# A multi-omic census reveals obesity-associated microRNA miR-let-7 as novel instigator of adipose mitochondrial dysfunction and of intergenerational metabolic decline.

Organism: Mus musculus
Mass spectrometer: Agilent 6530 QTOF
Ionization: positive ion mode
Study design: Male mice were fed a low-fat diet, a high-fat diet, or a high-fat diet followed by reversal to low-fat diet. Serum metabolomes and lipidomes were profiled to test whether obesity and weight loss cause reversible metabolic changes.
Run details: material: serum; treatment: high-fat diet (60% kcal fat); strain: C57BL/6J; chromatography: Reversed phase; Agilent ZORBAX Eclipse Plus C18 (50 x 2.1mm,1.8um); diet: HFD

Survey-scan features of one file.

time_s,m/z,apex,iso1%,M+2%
292,245.140,2.9e3,-,-
292,983.197,2.1e3,-,-
292,983.771,2.0e3,-,-
292,860.655,7.3e2,-,-
293,983.179,1.7e3,-,-
293,354.155,3.3e3,-,-
293,116.071,2.3e3,-,-
293,395.145,1.4e3,-,-
293,1042.337,1.5e3,-,-
294,1041.667,2.1e3,-,-
294,1004.340,1.1e3,-,-
294,893.286,7.9e2,-,-
294,174.113,4.0e3,-,-
294,981.329,3.5e3,-,-
294,304.191,3.5e3,-,-
294,461.155,1.8e3,-,-
294,980.763,2.8e3,-,-
294,76.040,7.9e2,-,-
295,389.076,3.5e3,-,-
295,745.196,9.9e2,-,-
295,165.094,8.0e2,-,-
295,723.211,7.6e2,44,-
295,247.107,9.2e2,-,-
295,792.340,7.9e2,-,-
296,137.132,1.4e3,-,-
298,807.415,8.1e2,-,-
298,1021.073,8.6e2,-,-
298,143.037,7.4e2,-,-
298,1021.511,1.2e3,-,-
298,1021.644,9.4e2,-,-
298,893.685,9.2e2,-,-
298,395.083,8.9e2,-,-
299,304.177,2.2e3,-,-
299,461.154,1.8e3,-,-
299,326.159,1.4e3,-,-
299,893.573,7.8e2,-,-
299,206.079,7.2e2,-,-
299,1021.363,1.1e3,-,-
299,127.112,8.8e2,-,-
299,158.003,7.8e2,-,-
300,354.155,6.9e2,-,-
300,455.084,1.1e3,-,-
300,483.202,7.0e2,-,-
300,122.059,1.2e3,-,-
301,843.205,3.9e3,35,-
301,77.040,1.6e3,-,-
301,165.093,1.4e3,-,-
301,225.040,1.2e3,-,-
301,827.234,2.4e3,47,-
301,337.164,1.3e3,-,-
301,449.067,2.3e3,-,-
301,169.024,9.3e2,-,-
302,855.227,1.2e3,40,-
302,867.367,1.0e3,-,-
302,118.086,7.1e2,-,-
302,423.195,6.9e2,-,-
302,846.035,7.1e2,-,-
302,440.113,1.4e3,-,-
303,505.183,1.4e3,-,-
303,505.178,1.7e3,-,-
303,114.067,9.0e2,-,-
304,122.055,1.3e3,-,-
304,549.207,1.1e3,-,-
304,240.069,1.0e3,-,-
304,260.162,1.6e3,-,-
304,171.100,8.8e2,-,-
305,915.280,1.7e3,41,-
305,493.091,2.9e3,23,-
305,125.000,2.5e3,-,-
305,931.256,2.3e3,-,-
305,165.090,1.1e3,-,-
305,381.191,9.8e2,-,-
305,899.321,9.2e2,-,-
306,330.132,3.8e3,24,-
306,499.110,1.6e3,-,-
306,239.067,1.1e3,-,-
306,169.029,9.0e2,-,-
306,290.136,7.5e2,-,-
306,137.133,1.3e3,-,-
306,943.284,1.1e3,41,-
307,970.699,1.7e3,-,-
308,968.903,2.1e3,-,-
308,827.752,8.8e2,112,-
309,537.118,2.4e3,34,-
309,124.999,2.0e3,-,-
309,500.225,2.0e3,29,-
309,1019.300,8.8e2,-,-
309,965.329,7.9e2,50,-
309,1025.323,1.8e3,-,-
310,528.167,3.2e3,-,-
310,543.137,2.4e3,-,-
310,1031.333,1.2e3,-,-
310,395.146,2.4e3,-,-
311,351.123,9.2e2,-,-
311,185.115,2.3e3,-,-
311,89.060,7.6e2,-,-
311,107.071,9.4e2,-,-
312,165.091,8.4e2,-,-
312,581.146,2.7e3,35,-
312,537.266,1.6e3,-,-
